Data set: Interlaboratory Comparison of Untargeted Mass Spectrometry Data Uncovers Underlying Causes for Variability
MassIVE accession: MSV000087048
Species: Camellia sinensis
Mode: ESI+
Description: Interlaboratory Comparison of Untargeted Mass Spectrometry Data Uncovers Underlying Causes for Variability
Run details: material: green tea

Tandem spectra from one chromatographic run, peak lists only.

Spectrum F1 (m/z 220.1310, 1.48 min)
72.0439  4.1%
85.0646  6.1%
90.0555  100.0%
98.0244  13.1%
103.0764  9.5%
113.0597  5.1%
116.0354  19.6%
124.0765  15.1%
134.9565  8.4%
142.0865  11.0%
160.0971  5.2%
165.0549  8.4%
166.0869  4.3%
174.1123  5.3%
184.0976  47.6%
185.1015  5.7%
202.1081  65.9%
203.1102  7.8%

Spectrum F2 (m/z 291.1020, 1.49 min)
147.0448  5.8%
161.0603  6.9%
189.0553  4.9%
245.0450  100.0%
246.0487  13.9%
255.0658  25.0%
256.0676  4.7%
273.0761  31.4%
274.0797  5.2%

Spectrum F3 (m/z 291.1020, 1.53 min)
147.0451  6.1%
161.0604  5.6%
189.0555  4.4%
245.0447  100.0%
246.0476  13.8%
255.0659  22.6%
273.0768  31.3%
274.0797  4.6%

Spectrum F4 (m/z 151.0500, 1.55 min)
70.9417  4.5%
70.9584  4.2%
72.9376  42.3%
95.0506  6.2%
111.9680  8.1%
113.9646  100.0%
123.0449  65.6%
124.0479  6.5%
133.0289  29.2%
134.0606  9.5%
135.0462  5.9%

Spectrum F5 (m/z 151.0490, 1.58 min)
70.9577  4.9%
72.9377  42.5%
111.9691  9.5%
113.9641  100.0%
123.0448  11.6%
133.0278  9.3%
134.0615  5.2%
136.0403  12.1%

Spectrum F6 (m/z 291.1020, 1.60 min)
139.0401  6.7%
147.0449  4.5%
161.0600  9.9%
189.0540  6.6%
245.0448  100.0%
246.0471  16.2%
255.0654  25.3%
256.0670  4.3%
273.0763  35.6%
274.0803  5.8%

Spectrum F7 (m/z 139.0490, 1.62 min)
60.9872  11.1%
65.0379  10.4%
68.9944  10.4%
76.9979  8.4%
79.0201  12.0%
80.9474  11.4%
86.0025  17.4%
93.0357  9.9%
97.9698  11.0%
98.9613  86.2%
98.9845  28.8%
100.9575  34.4%
102.0136  100.0%
111.0437  14.6%
120.0260  11.3%
121.0291  22.5%
121.0772  12.6%
121.9728  10.7%

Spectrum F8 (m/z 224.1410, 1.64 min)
79.0538  7.1%
93.0707  30.8%
97.9690  9.6%
101.9504  4.9%
119.0487  6.8%
121.0652  29.1%
141.9593  6.0%
154.0500  9.6%
165.0555  100.0%
166.0583  7.0%

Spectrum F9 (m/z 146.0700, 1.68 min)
62.0188  18.4%
72.9368  14.2%
79.0209  19.7%
89.9403  23.8%
91.0549  32.7%
96.9614  33.9%
103.9546  19.4%
105.9805  19.6%
112.9556  33.5%
113.9868  8.5%
114.9869  36.5%
116.9099  13.4%
118.0643  100.0%
119.0478  13.9%
119.0658  14.7%
123.9915  10.6%
130.9700  15.6%
134.9199  24.3%

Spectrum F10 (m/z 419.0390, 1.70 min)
208.0092  16.7%
209.0103  4.5%
251.9989  71.2%
253.0011  17.7%
295.9890  100.0%
296.9904  26.4%
297.9909  6.0%
375.0298  8.3%

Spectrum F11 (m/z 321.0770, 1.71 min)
125.0248  6.6%
127.0393  4.8%
139.0397  100.0%
140.0431  6.6%
151.0394  14.0%
153.0167  5.6%
155.0342  10.6%
179.0345  5.7%
183.0275  10.4%
229.0486  5.4%
257.0375  5.0%
259.0565  4.7%
275.0539  12.0%
303.0496  11.7%
304.0833  7.2%
305.0643  25.3%
306.0690  5.4%

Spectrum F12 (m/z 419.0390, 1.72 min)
139.0402  4.6%
208.0097  18.5%
209.0111  5.2%
250.1118  4.1%
251.9990  75.0%
253.0002  20.2%
295.9880  100.0%
296.9905  32.0%
297.9904  7.0%
375.0318  9.9%

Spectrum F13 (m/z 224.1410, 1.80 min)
79.0547  5.9%
91.0541  4.2%
93.0705  25.4%
97.9692  18.2%
101.9521  4.6%
121.0668  27.0%
141.9602  9.0%
165.0556  100.0%
166.0565  14.4%

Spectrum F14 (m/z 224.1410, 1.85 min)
79.0557  8.4%
93.0712  23.6%
97.9680  13.9%
101.9509  5.9%
119.0495  8.4%
121.0653  27.3%
141.9589  10.0%
165.0550  100.0%
166.0585  8.9%

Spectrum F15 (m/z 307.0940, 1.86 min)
139.0397  100.0%
140.0410  8.0%
151.0379  4.5%
163.0382  8.8%
169.0481  4.4%
181.0486  10.1%
221.9874  4.5%
230.9151  16.2%
247.0587  4.4%

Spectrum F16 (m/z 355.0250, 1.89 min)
103.0743  15.0%
121.0299  11.9%
139.0405  100.0%
145.0504  12.5%
150.9487  11.8%
163.0401  23.5%
164.9619  21.8%
234.9714  15.0%
236.9480  14.9%
261.0326  20.5%
263.0111  27.6%
314.9767  14.1%
314.9951  46.0%
315.9978  28.8%
317.9779  29.2%
317.9987  12.6%
342.9897  20.2%
345.0147  19.3%

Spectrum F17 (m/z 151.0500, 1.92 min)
72.9377  38.7%
77.0378  6.9%
79.0567  4.1%
95.0502  10.2%
107.0498  8.4%
111.9687  5.9%
113.9642  70.9%
123.0449  100.0%
124.0475  8.3%
125.0587  9.8%
133.0294  52.1%
134.0340  4.2%
135.0456  8.5%

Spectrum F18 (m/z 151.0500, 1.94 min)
72.9363  43.7%
95.0482  4.8%
105.0354  4.2%
111.9681  8.5%
111.9865  4.1%
113.9646  100.0%
123.0442  28.8%
133.0307  13.3%

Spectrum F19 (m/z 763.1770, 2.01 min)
127.0406  12.6%
139.0396  26.5%
151.0397  20.0%
155.0334  18.3%
179.0342  16.4%
263.0557  19.8%
275.0557  17.2%
277.0713  24.4%
287.0554  62.2%
289.0714  13.7%
305.0660  100.0%
306.0688  18.7%
317.0659  26.3%
425.0857  39.9%
426.0892  12.3%
443.0979  42.8%
444.0990  11.1%
595.1070  12.4%

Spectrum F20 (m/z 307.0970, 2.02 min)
139.0397  100.0%
140.0428  9.5%
151.0401  6.8%
163.0409  11.8%
181.0509  13.5%

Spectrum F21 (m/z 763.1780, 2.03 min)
127.0388  14.6%
139.0401  42.3%
151.0398  17.5%
155.0365  16.1%
163.0384  15.1%
263.0505  19.5%
263.0629  13.9%
275.0536  25.4%
277.0708  29.0%
287.0551  68.8%
305.0650  100.0%
317.0638  44.1%
425.0880  75.8%
426.0905  23.4%
443.0971  51.5%
444.0996  14.0%
575.1249  12.8%
595.1111  12.4%

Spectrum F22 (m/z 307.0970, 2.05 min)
139.0395  100.0%
140.0429  8.9%
151.0389  7.0%
163.0393  10.6%
169.0505  5.0%
181.0494  13.6%

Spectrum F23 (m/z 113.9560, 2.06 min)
58.0643  31.8%
59.0797  41.6%
67.0560  21.2%
72.0440  100.0%
72.0924  17.8%
72.9356  64.6%
74.0940  5.9%
75.0128  5.9%
77.0408  26.4%
79.0592  10.7%
81.0418  7.1%
86.0583  12.9%
89.0381  30.1%
90.0452  11.5%
98.9898  11.1%

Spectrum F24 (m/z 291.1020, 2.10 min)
123.0449  44.8%
139.0399  100.0%
140.0432  8.7%
147.0447  16.4%
165.0552  22.7%
207.0657  15.0%

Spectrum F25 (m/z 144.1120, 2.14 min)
71.0498  10.8%
84.0440  20.4%
84.0814  31.8%
99.0449  5.3%
102.0132  13.3%
103.9562  7.3%
112.0767  100.0%
113.0798  13.3%
119.0489  8.0%

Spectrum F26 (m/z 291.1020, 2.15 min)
123.0449  55.2%
139.0401  100.0%
140.0413  11.9%
147.0441  24.8%
156.0286  12.6%
165.0362  6.8%
165.0540  21.0%
174.0397  6.4%
195.0333  5.8%
202.1049  17.6%
207.0628  13.7%
212.9375  5.4%
214.0554  5.6%
214.9411  7.6%
249.0083  14.2%
251.0221  19.8%
253.0702  7.9%
275.0250  9.4%

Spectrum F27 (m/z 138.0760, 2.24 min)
69.0454  15.6%
82.0537  5.9%
83.0609  27.4%
86.0053  5.0%
94.0288  7.5%
98.9623  25.8%
98.9861  9.7%
109.0416  7.5%
110.0718  100.0%
111.0450  4.5%
111.0749  8.1%
122.0255  13.5%
123.0436  21.5%

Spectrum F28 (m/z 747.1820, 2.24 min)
123.0437  14.9%
127.0401  22.7%
139.0396  47.3%
151.0399  26.9%
163.0396  13.1%
247.0602  34.0%
271.0617  15.3%
275.0560  24.8%
287.0551  55.9%
289.0715  100.0%
290.0748  15.3%
301.0717  24.9%
305.0657  56.3%
317.0651  16.2%
409.0906  34.6%
425.0879  32.3%
427.1020  25.4%
443.0978  24.6%

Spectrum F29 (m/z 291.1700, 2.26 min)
91.0531  6.6%
123.0439  24.0%
139.0395  100.0%
147.0446  11.4%
151.0396  10.4%
163.0377  10.0%
165.0576  11.5%
188.1066  7.0%
202.1057  5.3%
203.0696  5.8%
207.0692  6.6%
212.9395  8.3%
214.9402  5.5%
231.0672  7.8%
244.1194  32.2%
273.0775  7.1%
275.0242  9.1%
277.0674  5.6%

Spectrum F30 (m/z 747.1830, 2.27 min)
123.0446  36.6%
127.0401  41.5%
139.0399  25.3%
179.0336  26.0%
263.0551  23.3%
273.0752  20.3%
275.0546  48.2%
287.0554  100.0%
288.0587  20.1%
289.0709  23.5%
299.0552  19.3%
305.0663  78.4%
317.0666  47.2%
409.0928  29.5%
425.0873  67.2%
426.0898  19.5%
443.0973  66.7%
579.1107  21.5%

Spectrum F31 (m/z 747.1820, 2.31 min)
123.0456  39.4%
127.0405  48.7%
139.0408  72.1%
151.0409  39.8%
153.0183  30.2%
179.0344  30.2%
263.0541  30.6%
275.0560  67.5%
287.0544  100.0%
288.0585  28.0%
289.0715  72.7%
305.0661  88.2%
317.0676  49.4%
409.0915  64.3%
425.0870  86.6%
426.0934  34.1%
443.0988  83.1%
579.1108  53.3%

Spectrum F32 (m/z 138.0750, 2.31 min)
56.9644  8.6%
69.0461  11.1%
83.0482  9.4%
83.0599  32.5%
86.0047  21.7%
96.9630  15.3%
97.0460  8.1%
97.9689  7.3%
98.9610  100.0%
98.9846  75.9%
100.9579  25.6%
106.9998  8.0%
109.0358  15.1%
110.0731  98.4%
111.0442  17.3%
121.0299  14.7%
121.9717  17.8%
123.0414  29.6%

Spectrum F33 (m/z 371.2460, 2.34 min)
89.0606  87.6%
90.0635  4.8%
133.0868  100.0%
134.0910  7.6%
177.1133  28.2%
327.2034  4.0%

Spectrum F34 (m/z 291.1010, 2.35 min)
123.0449  45.5%
139.0397  100.0%
140.0426  8.6%
147.0446  16.3%
165.0555  21.4%
207.0656  15.2%

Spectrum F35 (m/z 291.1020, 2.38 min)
123.0449  44.4%
139.0399  100.0%
139.0746  5.2%
140.0430  8.1%
147.0450  16.2%
165.0555  20.8%
207.0656  14.7%

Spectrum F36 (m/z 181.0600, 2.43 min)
95.9717  6.3%
97.9691  100.0%
98.9638  18.2%
100.9326  9.8%
100.9592  5.4%
113.9629  9.9%
135.0468  6.2%
139.0394  10.0%
141.9582  37.7%
163.0403  10.9%

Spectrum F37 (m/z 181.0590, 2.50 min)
56.9416  5.3%
95.9730  4.6%
97.9693  100.0%
98.9639  13.0%
100.9324  8.1%
100.9565  8.4%
113.9648  5.3%
135.0468  5.6%
139.0000  4.8%
139.0361  5.2%
141.9587  38.0%
153.0613  4.2%
163.0388  26.2%
164.0443  4.9%

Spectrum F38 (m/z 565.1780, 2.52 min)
379.0816  23.0%
391.0812  17.7%
409.0921  69.2%
410.0957  17.1%
427.1024  100.0%
428.1052  24.8%
445.1083  14.8%
457.1111  13.3%
475.1155  14.8%
481.1134  32.9%
493.1122  15.4%
499.1234  32.4%
511.1237  67.5%
512.1270  23.6%
529.1337  50.3%
530.1381  15.0%
547.1442  34.1%
548.1483  10.7%

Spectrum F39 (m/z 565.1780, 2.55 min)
379.0793  22.5%
391.0798  18.2%
397.0933  12.5%
409.0925  62.5%
410.0955  22.1%
427.1018  100.0%
428.1060  22.8%
445.1101  13.3%
457.1102  15.4%
481.1139  33.3%
493.1124  16.0%
499.1248  37.5%
511.1248  72.8%
512.1264  19.3%
529.1353  59.7%
530.1375  17.7%
547.1454  36.4%
548.1498  12.9%

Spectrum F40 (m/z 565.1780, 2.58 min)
379.0819  53.6%
397.0920  71.7%
409.0906  69.0%
410.0926  24.2%
415.1020  25.3%
427.1015  79.4%
445.1117  56.1%
451.1039  42.2%
457.1112  53.2%
469.1130  76.4%
481.1128  54.1%
493.1128  49.4%
499.1226  64.5%
511.1227  86.3%
512.1265  24.0%
529.1346  100.0%
547.1447  87.6%
548.1505  27.9%

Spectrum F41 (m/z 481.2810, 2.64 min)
319.0447  100.0%
320.0487  19.8%

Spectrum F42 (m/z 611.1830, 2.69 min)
85.0281  5.8%
139.0384  17.1%
145.0470  4.3%
153.0192  8.1%
163.0388  7.6%
179.0316  4.7%
250.0944  5.6%
250.1093  13.1%
303.0516  100.0%
304.0513  16.9%
305.0614  6.6%
317.0716  5.6%
450.1037  5.3%
575.1201  4.9%
577.1317  5.3%
594.1375  7.8%
595.1425  5.7%
595.1731  6.4%

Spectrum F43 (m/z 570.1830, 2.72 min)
205.0502  9.4%
250.1078  100.0%
251.1118  16.5%
262.1074  51.3%
263.1114  8.3%
400.1396  19.3%
401.1454  4.7%

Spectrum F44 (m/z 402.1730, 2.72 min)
177.0553  5.2%
205.0499  17.7%
250.1078  100.0%
251.1110  14.4%
262.1075  17.1%
274.1075  5.7%
311.0918  5.2%
339.0856  4.5%
384.1448  19.1%
385.1483  4.8%

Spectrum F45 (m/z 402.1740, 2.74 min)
123.0434  11.6%
177.0547  7.4%
205.0510  28.1%
229.0474  9.0%
250.1078  100.0%
251.1120  14.4%
262.1070  28.4%
274.1091  9.1%
275.1093  5.0%
311.0925  6.2%
339.0903  7.2%
361.0002  6.3%
384.1450  28.9%
385.1528  8.2%

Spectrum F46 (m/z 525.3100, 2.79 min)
94.0645  18.9%
139.0402  39.0%
147.0444  18.7%
153.0194  80.5%
156.0769  18.7%
163.0360  34.2%
193.0478  21.0%
209.0394  38.3%
235.0603  26.3%
287.0593  31.4%
291.0028  19.9%
317.0628  29.1%
319.0753  18.7%
341.0648  100.0%
359.1199  43.4%
363.0373  25.3%
398.0859  36.2%
425.9898  20.7%

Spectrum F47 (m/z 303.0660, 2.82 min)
111.0079  4.1%
139.0389  10.9%
151.0401  4.6%
153.0186  38.1%
153.0552  4.5%
179.0348  100.0%
180.0404  6.4%
203.0354  11.2%
287.0551  23.5%

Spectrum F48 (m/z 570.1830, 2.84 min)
139.0392  5.7%
217.0505  7.0%
238.1083  16.4%
250.1082  15.7%
262.1077  100.0%
263.1108  19.1%
327.0858  9.5%
355.0816  26.3%
356.0837  5.4%
400.1396  69.4%
401.1427  15.0%

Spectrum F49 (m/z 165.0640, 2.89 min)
83.9292  21.3%
84.9597  60.6%
85.9468  10.5%
108.9620  17.3%
113.9638  13.3%
119.0507  29.6%
123.0455  24.8%
124.9566  100.0%
125.0243  42.9%
125.9576  25.5%
125.9688  14.1%
126.9595  19.3%
127.9660  12.0%
139.0569  11.5%
141.0726  19.5%
142.9647  27.7%
146.0447  12.4%
147.0450  80.0%

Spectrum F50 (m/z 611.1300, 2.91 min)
139.0395  88.9%
153.0186  44.0%
165.0236  12.5%
262.1078  13.7%
273.0779  12.1%
284.9503  16.6%
289.0718  54.5%
290.0756  17.7%
291.0504  30.2%
303.0496  100.0%
304.0578  22.4%
327.0878  9.1%
355.0699  19.6%
400.1442  23.2%
404.0004  22.1%
441.0883  10.6%
496.0058  19.1%
611.1300  9.2%

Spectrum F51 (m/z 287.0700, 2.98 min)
121.0293  6.5%
123.0448  13.4%
139.0396  100.0%
140.0464  4.7%
151.0387  10.4%
153.0178  24.4%
163.0386  15.3%
165.0540  4.7%
168.9131  4.3%
179.0353  4.3%
205.0473  6.8%
206.9380  7.0%
206.9780  4.8%
249.0423  4.9%
271.0657  5.8%

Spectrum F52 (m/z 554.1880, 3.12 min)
205.0494  10.9%
250.1078  100.0%
251.1101  15.7%
262.1070  14.4%
273.0761  5.3%
282.0984  4.5%
384.1455  11.7%

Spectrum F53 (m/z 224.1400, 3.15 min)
79.0555  9.3%
91.0539  4.2%
93.0702  35.2%
97.9683  16.7%
101.9481  4.0%
121.0665  29.7%
122.0705  6.8%
141.9583  8.4%
152.9975  4.2%
165.0559  100.0%
166.0581  9.8%
173.0805  4.4%

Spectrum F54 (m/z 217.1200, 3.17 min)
83.0494  9.2%
89.0608  4.1%
101.0601  9.4%
111.0448  54.2%
127.0754  5.2%
129.0557  4.1%
155.0711  100.0%
156.0740  9.9%
173.0815  65.5%
174.0673  5.8%
174.0861  4.9%
177.0919  7.5%
189.0913  16.5%
199.0957  7.0%
201.0913  5.0%

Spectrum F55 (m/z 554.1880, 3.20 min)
217.0491  5.1%
250.1078  17.2%
262.1081  100.0%
263.1105  17.0%
339.0859  10.3%
384.1441  23.6%
385.1489  6.6%

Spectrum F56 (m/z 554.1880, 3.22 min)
250.1078  15.5%
262.1071  100.0%
263.1106  17.7%
339.0855  9.3%
384.1444  25.2%
385.1460  5.8%

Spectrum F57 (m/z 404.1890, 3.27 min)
123.0478  47.9%
139.0376  34.7%
177.1036  35.4%
250.1100  61.2%
251.1127  42.5%
283.0592  39.6%
324.9730  46.4%
324.9892  38.0%
325.9882  29.0%
337.0647  32.5%
338.0757  33.1%
341.0987  38.0%
361.0802  68.5%
367.0716  74.4%
367.0898  81.1%
385.0887  45.1%
386.1665  100.0%
387.1650  86.2%

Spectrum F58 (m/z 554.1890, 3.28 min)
205.0493  9.2%
250.1077  100.0%
251.1118  18.0%
262.1085  18.1%
384.1436  13.7%

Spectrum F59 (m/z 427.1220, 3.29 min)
107.0498  100.0%
108.0535  4.7%
139.0398  95.7%
140.0438  11.7%
149.0599  6.7%
151.0404  6.5%
153.0194  29.1%
257.0799  12.4%
275.0910  21.8%

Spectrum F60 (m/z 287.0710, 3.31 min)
123.0449  15.3%
127.0395  9.3%
139.0394  100.0%
153.0200  30.1%
163.0403  31.9%
165.0545  7.3%
205.0527  12.9%
206.9362  6.8%
206.9742  7.3%
207.0713  7.6%
208.9783  9.1%
231.0668  8.0%
241.1281  9.1%
243.0650  7.7%
247.0609  7.1%
249.0498  9.6%
271.0256  7.1%
271.0552  10.3%
